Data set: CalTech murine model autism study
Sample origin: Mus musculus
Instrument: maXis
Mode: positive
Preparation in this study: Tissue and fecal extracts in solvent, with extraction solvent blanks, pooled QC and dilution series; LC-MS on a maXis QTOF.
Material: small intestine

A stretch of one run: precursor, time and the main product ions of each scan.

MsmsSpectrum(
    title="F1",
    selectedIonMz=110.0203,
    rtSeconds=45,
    peaks=[(77.9980,0.41),(87.0063,0.76),(96.0135,0.36),(96.1301,0.25),(98.0185,0.21),(99.0142,1.00)]
)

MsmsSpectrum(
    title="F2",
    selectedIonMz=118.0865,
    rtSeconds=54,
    peaks=[(78.9855,0.10),(118.0880,1.00)]
)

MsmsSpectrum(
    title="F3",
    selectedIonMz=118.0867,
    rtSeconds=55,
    peaks=[(80.3229,0.08),(118.0875,1.00)]
)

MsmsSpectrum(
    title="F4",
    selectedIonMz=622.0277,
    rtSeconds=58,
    peaks=[(187.9514,0.03),(204.9755,0.04),(227.9740,0.03),(246.9173,0.04),(247.9310,0.04),(267.9430,0.03),(271.9092,0.02),(289.9377,0.04),(291.9399,0.02),(331.9523,0.06),(351.9599,0.04),(353.9543,0.05),(393.9806,0.03),(415.9764,0.06),(475.9876,0.03),(477.9286,0.03),(529.8932,0.03),(540.0084,0.12),(554.0168,0.03),(554.8635,0.03),(574.7999,0.03),(622.0279,1.00)]
)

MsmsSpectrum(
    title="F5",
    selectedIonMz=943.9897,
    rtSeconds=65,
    peaks=[(356.9812,0.06),(377.8148,0.05),(413.8986,0.04),(462.4855,0.04),(480.8108,0.04),(553.3228,0.07),(557.2776,0.08),(644.0204,0.03),(644.4294,0.04),(657.7457,0.05),(665.3074,0.10),(688.5882,0.10),(731.2695,0.06),(752.8433,0.06),(765.7199,0.10),(769.7772,0.07),(808.8346,0.07),(818.0134,0.05),(922.0056,0.05),(922.7350,0.09),(941.4758,0.05),(943.9838,1.00)]
)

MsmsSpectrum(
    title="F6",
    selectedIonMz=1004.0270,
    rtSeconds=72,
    peaks=[(336.0612,0.06),(373.3708,0.11),(376.3408,0.09),(390.9576,0.08),(409.9410,0.06),(489.1087,0.12),(494.8622,0.07),(496.4098,0.08),(532.8069,0.07),(585.3414,0.10),(590.2596,0.06),(614.7518,0.06),(624.2540,0.11),(724.2358,0.07),(822.3837,0.07),(861.7495,0.06),(873.2662,0.10),(943.9883,1.00),(944.0610,0.10),(944.9948,0.37),(945.9882,0.08),(947.4037,0.06)]
)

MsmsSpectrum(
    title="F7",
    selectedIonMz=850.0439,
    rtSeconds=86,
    peaks=[(127.9852,0.08),(215.9661,0.07),(228.9423,0.08),(287.9999,0.06),(311.9516,0.08),(319.8827,0.07),(320.9045,0.08),(348.9800,0.09),(360.6801,0.06),(366.9829,0.08),(448.3209,0.07),(541.9427,0.11),(675.9738,0.06),(681.4359,0.08),(692.5291,0.10),(693.3606,0.08),(721.2554,0.07),(766.0028,0.10),(807.9171,0.12),(808.0033,1.00),(808.2849,0.10),(808.9962,0.15)]
)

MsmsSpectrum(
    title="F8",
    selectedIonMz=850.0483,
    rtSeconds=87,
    peaks=[(228.9117,0.07),(247.9296,0.09),(276.9504,0.07),(288.0136,0.08),(345.9139,0.10),(386.9708,0.10),(391.7737,0.09),(421.8710,0.07),(436.9266,0.07),(445.8917,0.07),(509.4405,0.07),(543.9677,0.18),(583.9615,0.08),(599.6838,0.07),(623.7804,0.07),(655.9723,0.13),(675.9832,0.20),(700.5554,0.07),(706.0586,0.08),(808.0038,1.00),(808.9894,0.13),(850.0464,0.36)]
)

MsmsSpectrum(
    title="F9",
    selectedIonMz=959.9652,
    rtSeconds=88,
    peaks=[(354.4298,0.10),(376.8819,0.08),(440.0204,0.08),(451.4912,0.08),(584.9479,0.09),(681.0674,0.07),(700.1863,0.08),(700.7691,0.07),(712.3754,0.08),(713.9247,0.13),(726.4898,0.07),(728.6780,0.07),(739.8947,0.07),(741.0592,0.07),(751.7532,0.07),(772.4844,0.09),(788.8336,0.07),(801.4200,0.10),(838.9350,0.07),(922.0145,0.11),(957.9888,0.24),(959.9687,1.00)]
)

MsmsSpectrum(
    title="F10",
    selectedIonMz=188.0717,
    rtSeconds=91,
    peaks=[(81.0685,0.05),(114.8899,0.07),(115.9771,0.12),(116.9633,0.04),(117.0689,0.06),(117.9704,0.06),(118.0664,0.29),(118.9703,0.06),(142.0705,0.06),(144.0787,0.13),(146.0598,0.67),(146.9985,0.05),(147.0600,0.16),(153.9563,0.05),(159.9665,0.08),(163.9440,0.07),(165.9982,0.08),(166.9897,0.04),(170.0642,0.07),(181.0079,0.06),(181.9471,0.09),(188.0726,1.00)]
)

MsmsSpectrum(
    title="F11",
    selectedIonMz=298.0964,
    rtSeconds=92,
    peaks=[(98.9834,0.16),(119.0336,0.08),(136.0625,1.00),(137.0587,0.12),(191.0408,0.10),(237.0090,0.17),(247.9993,0.09),(250.0980,0.10),(257.0147,0.10),(271.8844,0.05),(273.9561,0.06),(274.9166,0.09),(276.0192,0.13),(285.9406,0.15),(298.1003,0.59)]
)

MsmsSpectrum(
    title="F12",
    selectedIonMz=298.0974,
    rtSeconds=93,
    peaks=[(92.0265,0.08),(105.0177,0.06),(131.0081,0.09),(136.0630,1.00),(137.0716,0.10),(163.0321,0.05),(175.0454,0.11),(202.9922,0.09),(212.8680,0.07),(220.9648,0.06),(228.9076,0.05),(231.1158,0.19),(231.9179,0.09),(240.2351,0.09),(247.9964,0.06),(250.9318,0.05),(257.2570,0.07),(268.9641,0.08),(286.1202,0.12),(296.1234,0.07),(298.0999,0.50)]
)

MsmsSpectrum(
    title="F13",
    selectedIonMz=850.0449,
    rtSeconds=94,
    peaks=[(175.9922,0.10),(321.9279,0.06),(416.8779,0.06),(431.9623,0.07),(467.4578,0.08),(520.5159,0.07),(543.9752,0.09),(561.8112,0.08),(585.0884,0.08),(655.9670,0.07),(665.1402,0.07),(667.0737,0.07),(675.9857,0.11),(679.6429,0.05),(687.8892,0.06),(695.9752,0.05),(757.2493,0.06),(807.9979,1.00),(809.0012,0.11),(809.9408,0.08),(843.0364,0.06),(850.0399,0.21)]
)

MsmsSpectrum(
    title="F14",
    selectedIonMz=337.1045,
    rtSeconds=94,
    peaks=[(109.0671,0.16),(149.0143,0.07),(156.0773,0.08),(175.0717,0.09),(185.0069,0.06),(202.8925,0.08),(228.0187,0.09),(235.1057,0.09),(238.9613,0.12),(261.0302,0.13),(262.9161,0.11),(275.2039,0.07),(279.9694,0.10),(282.8831,0.07),(310.9098,0.07),(311.9797,0.04),(321.9612,0.16),(329.1945,0.07),(333.1431,0.06),(335.1739,0.14),(335.2249,0.07),(337.1069,1.00)]
)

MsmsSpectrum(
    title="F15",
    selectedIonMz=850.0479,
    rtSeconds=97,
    peaks=[(135.0029,0.11),(331.2212,0.06),(451.9562,0.06),(508.8510,0.05),(544.9188,0.05),(566.9061,0.05),(595.2643,0.08),(597.4973,0.05),(601.9684,0.06),(622.8570,0.08),(623.9351,0.05),(635.9592,0.06),(675.9681,0.07),(683.8402,0.07),(693.3876,0.06),(693.9979,0.07),(708.4375,0.06),(722.3406,0.10),(722.8098,0.07),(808.0034,1.00),(809.0099,0.10),(850.0435,0.55)]
)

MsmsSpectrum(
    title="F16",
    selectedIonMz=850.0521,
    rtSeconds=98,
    peaks=[(248.0054,0.14),(296.2495,0.14),(379.0762,0.10),(425.3873,0.13),(502.9243,0.14),(512.2585,0.11),(543.9650,0.18),(554.2613,0.21),(555.8600,0.20),(564.9730,0.14),(567.6927,0.13),(574.8245,0.12),(595.2686,0.14),(621.3035,0.17),(676.0178,0.14),(683.7957,0.14),(693.9847,0.16),(737.1357,0.13),(807.9984,1.00),(809.0018,0.46),(812.0233,0.11),(850.0536,0.62)]
)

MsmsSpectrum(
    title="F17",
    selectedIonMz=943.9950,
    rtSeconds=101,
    peaks=[(138.0417,0.11),(175.0729,0.15),(230.9952,0.10),(259.0072,0.19),(350.9451,0.13),(378.9294,0.15),(392.9386,0.15),(435.1550,0.11),(487.7568,0.10),(502.9506,0.18),(535.9145,0.11),(546.9346,0.11),(555.6744,0.11),(582.4660,0.09),(594.6882,0.11),(598.4285,0.10),(618.8278,0.11),(765.3544,0.15),(777.8658,0.12),(816.8479,0.11),(884.0142,0.09),(943.9996,1.00)]
)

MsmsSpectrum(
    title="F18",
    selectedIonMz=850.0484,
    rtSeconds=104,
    peaks=[(207.0555,0.10),(266.9288,0.09),(267.0179,0.14),(299.9153,0.10),(319.9417,0.11),(359.9703,0.10),(369.9838,0.10),(373.4038,0.10),(393.2624,0.13),(412.9152,0.09),(432.9422,0.09),(492.8817,0.09),(621.3297,0.14),(635.9402,0.09),(690.9150,0.19),(700.7273,0.09),(716.8695,0.12),(727.3469,0.11),(808.0073,1.00),(809.0380,0.09),(810.0005,0.11),(850.0450,0.63)]
)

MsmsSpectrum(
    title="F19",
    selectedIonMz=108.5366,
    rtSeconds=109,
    peaks=[(87.0038,1.00),(90.9050,0.21),(95.0116,0.34),(96.0090,0.20),(105.0157,0.29)]
)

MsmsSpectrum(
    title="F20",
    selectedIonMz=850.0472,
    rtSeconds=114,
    peaks=[(248.0037,0.11),(248.1377,0.12),(249.0168,0.14),(299.9241,0.17),(355.0119,0.14),(357.9395,0.13),(407.1545,0.14),(455.8198,0.18),(541.3071,0.14),(544.8136,0.15),(547.1092,0.13),(548.1898,0.12),(655.9562,0.11),(675.7735,0.11),(678.3944,0.11),(760.9567,0.13),(807.9881,1.00),(809.0092,0.41),(810.0131,0.17),(819.5028,0.12),(829.4328,0.12),(850.0469,0.61)]
)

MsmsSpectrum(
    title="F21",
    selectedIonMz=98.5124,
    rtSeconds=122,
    peaks=[(87.0061,0.25),(89.5086,0.24),(96.0083,0.33),(98.5128,1.00)]
)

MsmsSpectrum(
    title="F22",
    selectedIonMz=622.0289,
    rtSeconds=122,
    peaks=[(125.9938,0.03),(164.9540,0.03),(241.9378,0.02),(245.9351,0.06),(251.0081,0.02),(269.9426,0.03),(274.9350,0.03),(287.9352,0.03),(288.9407,0.02),(289.9469,0.03),(292.9239,0.02),(309.9505,0.02),(373.9645,0.02),(393.9668,0.04),(413.9864,0.04),(422.1759,0.03),(511.9659,0.02),(540.0034,0.10),(589.0941,0.02),(610.2831,0.03),(618.5447,0.02),(622.0293,1.00)]
)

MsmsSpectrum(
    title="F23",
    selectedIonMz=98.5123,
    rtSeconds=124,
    peaks=[(82.9944,0.20),(87.0039,0.43),(88.0069,0.45),(96.0088,1.00)]
)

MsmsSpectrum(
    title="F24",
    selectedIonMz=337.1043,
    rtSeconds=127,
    peaks=[(110.9764,0.08),(135.0105,0.06),(151.0935,0.10),(168.0906,0.06),(177.9953,0.13),(181.1077,0.05),(196.0112,0.06),(212.8403,0.07),(213.8663,0.06),(247.0522,0.09),(256.9388,0.08),(262.8604,0.08),(262.8838,0.10),(263.0124,0.08),(266.9611,0.06),(281.0322,0.11),(330.9781,0.09),(335.0930,0.08),(337.1090,1.00)]
)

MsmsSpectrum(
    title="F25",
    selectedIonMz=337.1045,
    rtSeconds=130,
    peaks=[(131.0498,0.07),(172.9740,0.06),(185.0286,0.08),(187.0275,0.04),(220.0705,0.11),(227.1167,0.11),(270.9584,0.06),(285.0678,0.05),(295.9996,0.05),(299.0231,0.05),(328.0233,0.06),(337.1047,1.00)]
)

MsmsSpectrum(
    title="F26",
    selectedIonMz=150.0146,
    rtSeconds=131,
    peaks=[(82.9426,0.06),(89.0581,0.09),(106.0367,0.07),(108.9142,0.12),(128.0251,0.17),(131.9882,0.08),(144.9814,0.10),(150.0163,1.00)]
)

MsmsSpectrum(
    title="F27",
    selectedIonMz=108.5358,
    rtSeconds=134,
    peaks=[(77.9984,0.26),(86.0075,1.00),(87.0030,0.98),(96.0125,0.95)]
)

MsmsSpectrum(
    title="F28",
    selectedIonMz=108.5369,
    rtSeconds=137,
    peaks=[(87.0045,1.00),(95.0099,0.22),(96.0066,0.59),(105.0003,0.45)]
)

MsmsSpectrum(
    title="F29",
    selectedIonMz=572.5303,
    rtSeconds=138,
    peaks=[(129.1051,0.14),(393.0474,0.10),(397.9617,0.11),(404.4442,0.10),(405.0616,0.11),(433.5083,0.15),(436.9081,0.10),(442.7315,0.09),(454.2005,0.10),(491.2774,0.16),(492.8268,0.10),(507.4825,0.10),(517.2322,0.11),(526.5080,1.00),(527.0067,0.14),(546.9992,0.11),(547.5250,0.10),(553.2339,0.14),(566.2908,0.11),(570.5559,0.42),(570.8123,0.26),(570.8892,0.11)]
)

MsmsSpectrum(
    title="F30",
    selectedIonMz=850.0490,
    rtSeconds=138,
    peaks=[(236.9585,0.07),(240.9917,0.06),(256.0185,0.08),(265.0102,0.07),(332.9366,0.09),(359.9427,0.11),(368.4194,0.07),(412.6718,0.09),(440.1427,0.06),(471.9631,0.06),(530.7697,0.09),(532.2290,0.07),(561.3669,0.06),(618.9904,0.08),(675.9717,0.07),(679.4152,0.07),(693.9852,0.11),(771.5116,0.06),(806.8765,0.06),(808.0000,1.00),(809.0042,0.13),(850.0410,0.29)]
)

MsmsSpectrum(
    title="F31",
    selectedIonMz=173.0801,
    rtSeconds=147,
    peaks=[(84.9582,0.18),(104.0072,0.09),(115.8457,0.13),(130.0042,0.11),(132.0033,0.12),(132.9045,0.06),(149.0218,0.08),(149.9383,0.08),(150.0130,0.34),(151.0133,0.09),(151.9765,0.09),(157.0094,0.12),(160.9547,0.08),(167.9526,0.06),(173.0782,1.00)]
)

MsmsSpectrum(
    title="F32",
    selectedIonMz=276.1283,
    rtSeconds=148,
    peaks=[(81.0680,0.05),(86.0068,0.05),(107.0232,0.08),(122.0294,0.04),(128.0801,0.04),(132.0118,0.09),(135.0834,0.05),(143.0123,0.04),(151.0630,0.04),(154.1243,0.10),(165.0601,0.05),(172.1354,0.04),(182.9504,0.05),(187.8825,0.08),(230.1225,0.12),(231.0170,0.05),(236.9034,0.06),(258.1100,0.12),(259.1056,0.09),(260.1397,0.05),(261.0242,0.06),(276.1282,1.00)]
)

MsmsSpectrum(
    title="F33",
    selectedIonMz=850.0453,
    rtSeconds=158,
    peaks=[(227.9259,0.14),(245.9354,0.14),(294.9631,0.12),(312.9771,0.13),(322.1065,0.12),(328.0019,0.13),(369.1745,0.13),(370.8340,0.13),(451.9620,0.15),(469.9565,0.19),(534.2277,0.12),(552.0597,0.14),(593.8913,0.14),(675.9817,0.19),(701.3372,0.14),(732.0298,0.13),(778.2773,0.14),(808.0034,1.00),(808.9987,0.21),(835.7123,0.12),(845.2078,0.11),(850.0563,0.41)]
)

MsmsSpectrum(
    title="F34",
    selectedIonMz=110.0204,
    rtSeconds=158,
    peaks=[(86.0072,0.28),(87.0041,1.00),(90.9034,0.07),(97.0283,0.12),(99.0107,0.48),(105.0134,0.17),(110.0209,0.21)]
)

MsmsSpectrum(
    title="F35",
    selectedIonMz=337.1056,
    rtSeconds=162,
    peaks=[(143.1216,0.08),(165.0519,0.05),(169.0188,0.07),(171.1115,0.10),(212.0569,0.12),(226.1655,0.09),(232.8877,0.07),(238.1169,0.06),(252.0185,0.06),(255.0381,0.06),(265.8597,0.06),(276.9345,0.05),(280.9580,0.08),(286.2082,0.07),(293.0305,0.06),(301.9902,0.07),(313.2154,0.09),(319.2847,0.08),(321.7722,0.07),(331.2132,0.09),(335.0191,0.06),(337.1058,1.00)]
)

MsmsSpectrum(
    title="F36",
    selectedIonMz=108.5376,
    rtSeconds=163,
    peaks=[(81.0313,0.11),(87.0045,0.25),(94.4211,0.05),(95.1297,0.06),(97.5146,0.14),(98.5125,1.00),(106.5206,0.14)]
)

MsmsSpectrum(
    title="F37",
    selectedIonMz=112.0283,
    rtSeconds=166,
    peaks=[(84.0191,0.15),(88.0050,0.14),(88.0241,0.29),(90.0117,0.07),(93.0202,0.66),(97.0096,0.26),(97.0273,0.19),(99.0186,0.34),(112.0276,1.00)]
)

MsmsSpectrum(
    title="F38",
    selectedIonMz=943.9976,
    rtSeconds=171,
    peaks=[(80.9474,0.63),(145.0266,0.58),(284.9998,0.53),(343.8644,1.00),(366.1372,0.70),(395.9229,0.63),(435.2674,0.56),(454.7719,0.51),(488.8452,0.56),(491.5124,0.60),(498.8688,0.47),(589.6855,0.79),(616.2377,0.63),(626.3859,0.47),(657.2799,0.51),(675.1205,0.53),(731.3101,0.53),(732.3764,0.51),(765.0615,0.49),(786.9330,0.47),(853.0368,0.60),(899.0500,0.58)]
)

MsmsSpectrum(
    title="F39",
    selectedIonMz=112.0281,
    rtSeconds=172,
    peaks=[(82.9781,0.06),(88.0223,0.09),(89.0238,0.07),(91.0271,0.09),(93.0028,0.05),(93.0203,0.15),(97.0258,0.07),(99.0170,0.11),(112.0296,1.00)]
)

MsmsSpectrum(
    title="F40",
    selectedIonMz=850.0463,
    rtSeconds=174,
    peaks=[(135.1199,0.08),(142.1046,0.08),(155.9828,0.08),(242.9325,0.09),(302.1205,0.09),(315.1826,0.10),(329.0235,0.07),(387.1786,0.10),(458.2608,0.08),(482.7803,0.09),(543.9619,0.09),(563.9420,0.12),(582.3440,0.08),(635.1675,0.09),(656.8812,0.09),(664.6660,0.10),(706.5082,0.09),(770.6859,0.08),(808.0060,1.00),(809.0002,0.20),(817.0696,0.09),(850.0375,0.21)]
)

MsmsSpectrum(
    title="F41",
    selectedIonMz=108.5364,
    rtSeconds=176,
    peaks=[(77.9985,0.57),(87.0053,0.36),(90.0250,0.77),(96.0108,1.00),(99.0162,0.60)]
)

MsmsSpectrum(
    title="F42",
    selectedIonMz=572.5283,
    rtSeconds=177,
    peaks=[(149.0138,0.19),(162.9906,0.07),(229.1102,0.08),(351.3665,0.10),(352.0051,0.09),(374.9427,0.08),(380.8671,0.08),(401.8833,0.07),(435.9994,0.07),(443.9684,0.07),(446.0136,0.10),(454.4696,0.08),(469.0193,0.08),(523.6495,0.08),(526.5068,1.00),(527.0118,0.23),(527.5041,0.19),(535.5057,0.16),(536.0002,0.08),(543.5000,0.07),(547.0097,0.13),(566.2177,0.08)]
)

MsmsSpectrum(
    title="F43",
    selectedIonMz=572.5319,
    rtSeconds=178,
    peaks=[(108.0443,0.20),(130.9999,0.15),(149.0121,0.31),(171.0212,0.16),(223.0566,0.32),(231.9095,0.17),(273.8434,0.14),(307.9479,0.21),(319.9844,0.20),(350.9621,0.18),(369.9994,0.13),(432.0196,0.13),(451.9950,0.13),(486.8494,0.13),(487.9172,0.14),(514.9366,0.13),(526.5136,1.00),(526.9998,0.20),(531.3703,0.15),(547.5395,0.16),(568.0021,0.21),(570.2466,0.16)]
)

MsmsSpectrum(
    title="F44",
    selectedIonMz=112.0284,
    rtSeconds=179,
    peaks=[(88.0037,0.07),(88.0223,0.19),(89.0010,0.13),(89.9593,0.07),(90.9504,0.08),(93.0192,0.24),(97.0309,0.12),(99.0248,0.13),(100.0327,0.07),(102.0319,0.11),(104.0075,0.10),(109.0371,0.12),(112.0292,1.00)]
)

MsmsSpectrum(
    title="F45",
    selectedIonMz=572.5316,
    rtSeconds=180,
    peaks=[(84.0849,0.06),(149.0156,0.13),(175.0324,0.07),(181.0670,0.07),(195.0200,0.10),(195.0865,0.07),(298.9915,0.06),(327.1278,0.07),(396.9054,0.07),(397.7874,0.08),(397.8969,0.08),(441.9957,0.09),(446.3075,0.07),(467.9678,0.07),(503.9343,0.08),(506.9503,0.07),(523.0081,0.06),(526.5068,1.00),(526.6514,0.07),(527.0140,0.10),(528.4999,0.06),(535.8073,0.07)]
)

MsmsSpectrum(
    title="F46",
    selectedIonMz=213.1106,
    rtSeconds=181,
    peaks=[(84.9589,0.10),(102.9703,0.07),(125.9806,0.05),(149.0128,0.09),(155.9714,0.08),(162.0057,0.12),(167.9524,0.08),(172.9549,0.07),(188.0548,0.05),(190.9729,0.08),(195.0354,0.08),(213.1114,1.00)]
)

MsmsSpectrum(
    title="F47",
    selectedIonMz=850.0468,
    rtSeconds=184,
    peaks=[(159.0508,0.07),(277.1046,0.11),(315.9329,0.07),(319.9435,0.13),(331.9878,0.07),(339.9090,0.09),(387.7903,0.07),(460.2625,0.09),(563.0415,0.07),(563.9583,0.07),(574.3378,0.11),(589.8622,0.09),(600.9592,0.09),(630.8604,0.09),(671.5388,0.09),(675.9693,0.15),(706.7684,0.07),(725.4022,0.18),(807.9987,1.00),(809.0088,0.14),(833.1120,0.10),(850.0402,0.37)]
)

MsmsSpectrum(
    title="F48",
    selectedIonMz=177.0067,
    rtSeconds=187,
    peaks=[(107.9542,0.08),(129.9602,0.10),(131.0035,0.27),(137.0222,0.11),(146.9592,0.13),(148.9784,0.08),(149.0120,0.91),(150.0110,0.14),(151.9651,0.07),(153.0150,0.09),(154.9203,0.07),(154.9775,0.07),(155.0285,0.15),(155.9653,0.10),(158.0035,0.26),(158.9614,0.19),(165.0064,0.07),(167.0213,1.00),(169.9921,0.07),(171.0271,0.12),(172.9802,0.07),(177.0106,0.49)]
)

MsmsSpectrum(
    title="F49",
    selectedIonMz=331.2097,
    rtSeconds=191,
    peaks=[(139.0845,0.08),(149.0599,0.07),(157.9418,0.06),(163.9763,0.08),(175.0926,0.07),(202.9824,0.06),(205.0320,0.07),(209.0335,0.07),(222.9439,0.06),(246.9689,0.07),(248.9841,0.07),(255.0589,0.07),(261.1263,0.06),(264.9916,0.08),(265.9186,0.07),(296.0878,0.06),(306.8929,0.06),(307.9102,0.09),(312.8912,0.06),(329.1360,0.09),(329.2112,0.08),(331.2118,1.00)]
)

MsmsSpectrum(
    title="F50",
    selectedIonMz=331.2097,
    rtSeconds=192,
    peaks=[(149.0445,0.10),(149.0640,0.12),(187.1112,0.05),(192.9873,0.12),(200.9417,0.07),(209.0280,0.10),(220.9857,0.12),(225.9124,0.07),(242.0893,0.09),(246.0670,0.13),(264.0046,0.08),(268.0093,0.11),(288.8908,0.09),(288.9637,0.09),(294.2465,0.08),(303.1770,0.09),(304.9624,0.11),(306.9437,0.12),(314.9711,0.16),(318.8989,0.14),(329.2320,0.11),(331.2108,1.00)]
)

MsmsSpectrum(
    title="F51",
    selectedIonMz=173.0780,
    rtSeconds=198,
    peaks=[(84.9588,0.08),(90.9039,0.10),(113.9598,0.14),(122.0230,0.08),(125.9888,0.10),(130.0452,0.12),(131.9296,0.10),(131.9599,0.09),(132.0057,0.12),(132.1740,0.06),(133.0046,0.10),(133.9676,0.04),(149.0101,0.18),(150.0130,1.00),(151.0083,0.11),(153.9580,0.10),(167.9543,0.06),(170.9613,0.10),(173.0793,0.85)]
)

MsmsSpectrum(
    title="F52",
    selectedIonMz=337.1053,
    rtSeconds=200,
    peaks=[(188.9770,0.08),(195.0245,0.08),(218.2727,0.09),(220.9686,0.12),(227.9085,0.08),(233.9319,0.14),(246.9901,0.07),(249.0398,0.07),(256.8987,0.07),(263.0046,0.12),(265.1005,0.09),(272.9934,0.07),(282.0735,0.09),(295.0466,0.09),(309.0107,0.07),(309.0937,0.12),(317.9984,0.08),(319.2809,0.11),(326.9043,0.19),(331.2051,0.09),(335.1727,0.08),(337.1072,1.00)]
)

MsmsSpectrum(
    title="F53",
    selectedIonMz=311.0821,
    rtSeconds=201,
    peaks=[(83.0243,0.08),(137.0344,0.07),(149.0146,0.16),(156.0096,0.28),(156.0827,0.12),(157.0190,0.06),(158.0119,0.07),(217.0296,0.10),(218.0186,0.07),(220.9535,0.09),(227.1030,0.06),(234.8757,0.09),(237.0276,0.07),(239.0381,0.09),(246.0016,0.07),(250.9451,0.06),(257.0848,0.08),(265.0105,0.10),(275.2160,0.07),(289.1304,0.10),(309.1398,0.07),(311.0839,1.00)]
)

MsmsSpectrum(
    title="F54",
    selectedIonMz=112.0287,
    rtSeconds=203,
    peaks=[(90.9451,0.14),(93.0211,0.72),(97.0082,0.11),(97.0268,0.12),(99.0203,0.12),(102.0264,0.16),(106.9620,0.16),(109.0332,0.14),(112.0275,1.00)]
)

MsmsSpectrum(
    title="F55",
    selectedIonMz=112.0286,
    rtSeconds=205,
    peaks=[(84.0143,0.14),(88.0238,0.10),(97.0252,0.25),(99.0191,0.22),(101.0137,0.07),(107.0077,0.14),(112.0282,1.00)]
)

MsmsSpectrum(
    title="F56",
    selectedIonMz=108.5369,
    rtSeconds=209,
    peaks=[(87.0056,1.00),(96.0107,0.50),(104.0362,0.69)]
)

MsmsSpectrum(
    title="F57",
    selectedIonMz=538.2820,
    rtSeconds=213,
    peaks=[(86.0991,0.06),(147.9800,0.10),(148.0054,0.57),(152.1053,0.06),(167.0414,0.06),(259.2055,0.07),(285.9938,0.06),(353.0872,0.06),(415.0467,0.07),(482.2771,0.08),(484.2457,0.13),(496.8076,0.07),(502.2625,0.12),(503.2585,0.07),(504.2635,0.14),(507.5067,0.09),(508.5133,0.08),(510.5107,0.08),(518.3149,0.06),(520.2657,0.21),(536.4421,0.06),(538.2850,1.00)]
)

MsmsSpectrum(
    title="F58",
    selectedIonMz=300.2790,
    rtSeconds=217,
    peaks=[(115.0374,0.49),(117.9988,0.49),(138.1358,0.80),(140.1427,0.71),(164.0079,0.67),(213.0192,1.00),(217.0775,0.60),(231.9670,0.44),(235.1632,0.76),(238.9996,0.67),(244.2219,0.84),(252.8878,0.29),(253.2227,0.73),(259.0429,0.47),(261.1821,0.40),(269.1353,0.98),(272.0673,0.36),(274.8887,0.71),(283.1625,0.56),(291.7721,0.84),(295.1967,0.53)]
)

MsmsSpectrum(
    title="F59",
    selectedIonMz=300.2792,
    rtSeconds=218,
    peaks=[(123.1180,0.16),(140.1440,0.45),(142.9799,0.18),(163.0480,0.22),(166.9813,0.15),(175.0293,0.14),(176.9318,0.15),(184.9365,0.15),(194.0291,0.35),(209.1563,0.33),(232.9177,0.15),(250.9673,0.21),(254.9717,0.15),(263.7347,0.23),(277.9656,0.12),(278.9822,0.23),(291.7787,0.23),(298.2672,0.12),(300.2782,1.00)]
)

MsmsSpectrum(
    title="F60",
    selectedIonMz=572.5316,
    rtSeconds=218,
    peaks=[(98.9746,0.10),(131.0025,0.13),(167.0066,0.13),(188.0007,0.10),(222.9590,0.11),(242.9863,0.17),(256.9707,0.12),(265.9446,0.11),(342.1072,0.11),(365.9415,0.11),(391.0632,0.10),(417.0431,0.14),(433.9235,0.11),(452.5511,0.11),(454.9325,0.12),(509.9988,0.12),(515.1917,0.14),(526.5135,1.00),(527.0057,0.28),(534.2609,0.11),(546.9897,0.13),(554.0114,0.11)]
)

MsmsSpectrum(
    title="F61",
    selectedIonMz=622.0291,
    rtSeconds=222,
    peaks=[(243.9362,0.03),(245.9392,0.08),(247.9395,0.04),(274.9266,0.03),(277.9678,0.03),(283.9705,0.03),(285.9477,0.03),(287.9471,0.05),(309.9496,0.03),(311.9420,0.03),(313.9250,0.04),(331.9542,0.03),(356.9410,0.03),(372.6718,0.03),(393.9756,0.05),(455.9892,0.03),(475.9958,0.03),(540.0078,0.12),(558.0155,0.05),(610.0891,0.03),(620.2232,0.03),(622.0255,1.00)]
)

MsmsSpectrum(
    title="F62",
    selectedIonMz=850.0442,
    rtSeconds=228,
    peaks=[(187.1478,0.10),(247.9347,0.17),(251.1630,0.09),(260.1052,0.14),(329.9636,0.09),(461.6635,0.10),(495.2739,0.13),(604.3793,0.16),(635.4030,0.10),(669.6146,0.09),(675.9830,0.31),(807.9952,1.00),(828.1539,0.12),(844.6685,0.11),(845.8399,0.10),(845.9556,0.21),(846.0776,0.19),(846.1736,0.10),(846.2599,0.37),(846.3880,0.10),(847.0352,0.13),(847.8412,0.12)]
)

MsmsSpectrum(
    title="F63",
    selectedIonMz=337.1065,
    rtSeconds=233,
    peaks=[(89.0611,0.04),(149.0089,0.06),(155.0118,0.05),(159.9696,0.05),(169.0190,0.05),(190.0137,0.07),(195.0166,0.06),(198.9065,0.06),(221.0418,0.06),(222.9151,0.05),(244.0706,0.05),(247.0450,0.05),(257.1924,0.05),(261.9802,0.06),(267.0394,0.06),(272.9721,0.08),(277.0140,0.05),(304.0243,0.10),(311.8893,0.05),(318.3057,0.05),(335.2090,0.07),(337.1082,1.00)]
)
